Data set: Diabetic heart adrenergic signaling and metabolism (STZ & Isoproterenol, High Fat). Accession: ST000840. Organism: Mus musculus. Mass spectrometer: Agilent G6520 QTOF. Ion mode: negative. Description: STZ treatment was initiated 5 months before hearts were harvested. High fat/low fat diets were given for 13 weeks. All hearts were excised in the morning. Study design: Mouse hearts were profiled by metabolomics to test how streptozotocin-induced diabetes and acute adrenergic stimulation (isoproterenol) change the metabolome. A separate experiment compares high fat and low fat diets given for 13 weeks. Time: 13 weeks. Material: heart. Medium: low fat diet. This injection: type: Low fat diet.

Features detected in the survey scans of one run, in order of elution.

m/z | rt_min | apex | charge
727.528 | 0.20 | 9.2e2 | -
776.542 | 0.23 | 1.4e3 | -
116.962 | 0.28 | 8.6e2 | -
700.524 | 0.28 | 8.5e2 | -
327.228 | 0.35 | 1.2e3 | -
848.521 | 0.40 | 2.1e3 | -
618.567 | 0.45 | 8.0e2 | -
795.558 | 0.46 | 7.8e2 | -
444.121 | 0.51 | 8.0e2 | -
257.918 | 0.53 | 8.4e2 | -
679.504 | 0.53 | 8.0e2 | -
849.506 | 0.58 | 1.5e3 | -
233.000 | 0.58 | 8.7e2 | -
465.115 | 0.60 | 9.6e2 | -
325.027 | 0.60 | 8.7e2 | -
752.525 | 0.61 | 8.7e2 | -
847.588 | 0.63 | 1.3e3 | -
672.565 | 0.70 | 8.4e2 | -
289.053 | 0.73 | 1.3e3 | -
233.037 | 0.73 | 9.5e2 | -
646.450 | 0.75 | 1.0e3 | -
644.452 | 0.75 | 8.9e2 | 1
465.122 | 0.75 | 8.6e2 | -
751.517 | 0.75 | 8.3e2 | -
305.242 | 0.75 | 7.9e2 | -
657.548 | 0.76 | 1.4e3 | -
849.501 | 0.78 | 1.7e3 | -
704.480 | 0.78 | 1.1e3 | 1
702.490 | 0.83 | 1.2e3 | -
762.500 | 0.84 | 9.8e2 | -
604.507 | 0.98 | 1.1e3 | -
873.584 | 0.99 | 1.3e3 | -
116.960 | 1.03 | 9.3e2 | -
198.949 | 1.03 | 7.8e2 | -
644.449 | 1.04 | 9.5e2 | -
795.559 | 1.04 | 8.3e2 | -
789.518 | 1.06 | 8.8e2 | -
849.493 | 1.08 | 1.7e3 | -
677.485 | 1.08 | 1.0e3 | -
636.200 | 1.09 | 9.9e2 | -
847.598 | 1.13 | 1.1e3 | -
177.037 | 1.14 | 8.0e2 | -
271.095 | 1.16 | 1.0e3 | -
325.027 | 1.19 | 9.1e2 | -
681.560 | 1.23 | 1.1e3 | -
289.057 | 1.23 | 9.1e2 | -
232.995 | 1.23 | 9.0e2 | -
672.552 | 1.24 | 9.0e2 | -
677.483 | 1.24 | 8.5e2 | -
794.552 | 1.26 | 1.5e3 | -
247.040 | 1.26 | 1.4e3 | -
208.067 | 1.28 | 9.2e2 | -
774.534 | 1.28 | 7.8e2 | -
849.489 | 1.31 | 1.8e3 | -
442.128 | 1.36 | 1.6e3 | -
248.968 | 1.36 | 1.4e3 | -
325.025 | 1.36 | 9.9e2 | -
851.484 | 1.38 | 8.4e2 | -
124.005 | 1.39 | 8.3e2 | -
407.148 | 1.41 | 8.5e2 | -
198.952 | 1.41 | 7.8e2 | -
285.094 | 1.44 | 1.6e3 | -
703.489 | 1.46 | 1.2e3 | -
671.578 | 1.47 | 9.2e2 | -
465.121 | 1.49 | 1.2e3 | -
636.203 | 1.49 | 1.0e3 | -
703.479 | 1.49 | 9.9e2 | -
898.600 | 1.49 | 7.9e2 | -
850.484 | 1.51 | 1.9e3 | -
406.149 | 1.52 | 1.9e3 | -
653.526 | 1.52 | 8.0e2 | -
848.492 | 1.54 | 4.0e3 | -
599.222 | 1.54 | 1.8e3 | -
590.539 | 1.56 | 4.1e3 | 1
725.514 | 1.56 | 1.1e3 | -
795.560 | 1.56 | 9.5e2 | 1
672.552 | 1.56 | 8.8e2 | -
983.973 | 1.57 | 2.1e3 | -
650.558 | 1.57 | 1.4e3 | -
227.196 | 1.57 | 1.0e3 | -
309.217 | 1.57 | 8.8e2 | -
657.548 | 1.61 | 1.2e3 | -
683.576 | 1.61 | 1.1e3 | -
122.965 | 1.62 | 3.9e3 | -
812.507 | 1.62 | 1.4e3 | -
681.553 | 1.62 | 8.5e2 | -
204.909 | 1.64 | 1.0e3 | -
275.098 | 1.66 | 1.4e3 | -
390.123 | 1.66 | 1.0e3 | -
341.026 | 1.66 | 9.9e2 | -
138.938 | 1.66 | 9.5e2 | -
503.256 | 1.66 | 8.6e2 | -
407.268 | 1.66 | 7.9e2 | -
246.894 | 1.66 | 7.8e2 | -
388.125 | 1.67 | 1.6e3 | -
470.246 | 1.67 | 1.4e3 | -
329.087 | 1.67 | 1.3e3 | -
288.062 | 1.67 | 1.0e3 | -
332.094 | 1.67 | 8.0e2 | -
232.919 | 1.69 | 3.6e3 | -
274.047 | 1.69 | 3.1e3 | -
339.030 | 1.69 | 1.6e3 | -
286.904 | 1.69 | 1.5e3 | -
276.045 | 1.69 | 1.5e3 | -
208.930 | 1.69 | 1.2e3 | -
317.085 | 1.69 | 1.1e3 | -
486.237 | 1.69 | 1.0e3 | -
402.134 | 1.69 | 9.9e2 | -
162.836 | 1.69 | 8.6e2 | -
325.018 | 1.71 | 3.5e3 | 1
331.095 | 1.71 | 1.1e3 | -
180.925 | 1.71 | 9.2e2 | -
423.095 | 1.71 | 8.3e2 | -
188.935 | 1.72 | 2.4e3 | -
357.104 | 1.72 | 1.1e3 | -
160.838 | 1.72 | 1.1e3 | -
164.975 | 1.72 | 8.8e2 | -
141.014 | 1.76 | 3.6e3 | -
136.932 | 1.76 | 9.3e2 | -
873.558 | 1.76 | 7.8e2 | -
116.964 | 1.77 | 1.7e3 | -
136.888 | 1.77 | 1.2e3 | -
421.214 | 1.77 | 1.2e3 | -
199.800 | 1.77 | 9.6e2 | -
874.522 | 1.77 | 8.0e2 | -
537.260 | 1.79 | 7.8e2 | -
549.296 | 1.81 | 2.7e3 | -
529.268 | 1.81 | 1.0e3 | -
621.301 | 1.81 | 9.6e2 | -
197.804 | 1.82 | 1.8e3 | -
195.807 | 1.82 | 1.5e3 | -
470.239 | 1.82 | 1.3e3 | -
681.309 | 1.82 | 8.3e2 | -
479.212 | 1.82 | 7.8e2 | -
547.287 | 1.84 | 2.0e3 | -
517.223 | 1.84 | 1.7e3 | -
438.248 | 1.84 | 1.3e3 | -
487.269 | 1.84 | 1.3e3 | -
573.301 | 1.84 | 1.2e3 | -
535.223 | 1.84 | 1.0e3 | -
612.293 | 1.84 | 8.7e2 | -
457.228 | 1.86 | 3.3e3 | 1
599.307 | 1.86 | 2.7e3 | 1
521.269 | 1.86 | 2.2e3 | -
547.280 | 1.86 | 2.0e3 | -
493.217 | 1.86 | 1.7e3 | -
701.484 | 1.86 | 1.5e3 | -
469.222 | 1.86 | 1.4e3 | -
604.493 | 1.86 | 9.4e2 | -
522.279 | 1.86 | 8.7e2 | -
576.319 | 1.87 | 2.3e3 | -
483.240 | 1.87 | 2.1e3 | -
657.546 | 1.87 | 1.9e3 | -
523.279 | 1.87 | 1.4e3 | -
593.329 | 1.87 | 1.3e3 | -
491.226 | 1.87 | 1.3e3 | -
794.545 | 1.87 | 1.2e3 | -
508.247 | 1.87 | 1.1e3 | -
510.249 | 1.87 | 7.9e2 | -
504.299 | 1.89 | 2.4e3 | -
533.285 | 1.89 | 1.7e3 | -
603.948 | 1.89 | 1.5e3 | -
468.231 | 1.89 | 1.1e3 | -
591.307 | 1.89 | 1.1e3 | -
460.250 | 1.89 | 1.0e3 | -
449.272 | 1.89 | 9.5e2 | -
568.326 | 1.89 | 8.4e2 | -
598.303 | 1.91 | 3.6e3 | -
581.947 | 1.91 | 3.6e3 | -
390.260 | 1.91 | 2.9e3 | -
513.221 | 1.91 | 1.9e3 | -
550.303 | 1.91 | 1.8e3 | -
269.220 | 1.91 | 1.3e3 | -
423.138 | 1.91 | 1.3e3 | -
455.209 | 1.91 | 1.2e3 | -
279.049 | 1.91 | 1.2e3 | -
705.979 | 1.91 | 1.1e3 | -
199.095 | 1.91 | 9.1e2 | -
258.072 | 1.91 | 8.5e2 | -
442.276 | 1.91 | 8.2e2 | -
315.091 | 1.92 | 3.0e3 | -
481.296 | 1.92 | 2.2e3 | -
494.309 | 1.92 | 2.2e3 | -
506.312 | 1.92 | 1.8e3 | -
574.304 | 1.92 | 1.7e3 | -
434.243 | 1.92 | 1.5e3 | -
458.226 | 1.92 | 1.3e3 | -
509.239 | 1.92 | 1.2e3 | -
553.197 | 1.92 | 1.1e3 | -
503.252 | 1.92 | 1.1e3 | -
507.312 | 1.92 | 1.0e3 | -
192.065 | 1.92 | 1.0e3 | -
588.258 | 1.92 | 1.0e3 | -
662.281 | 1.92 | 9.7e2 | -
420.263 | 1.92 | 9.3e2 | -
439.257 | 1.94 | 4.1e3 | -
566.312 | 1.94 | 2.7e3 | 1
297.239 | 1.94 | 2.1e3 | -
431.213 | 1.94 | 1.7e3 | -
241.079 | 1.94 | 1.5e3 | -
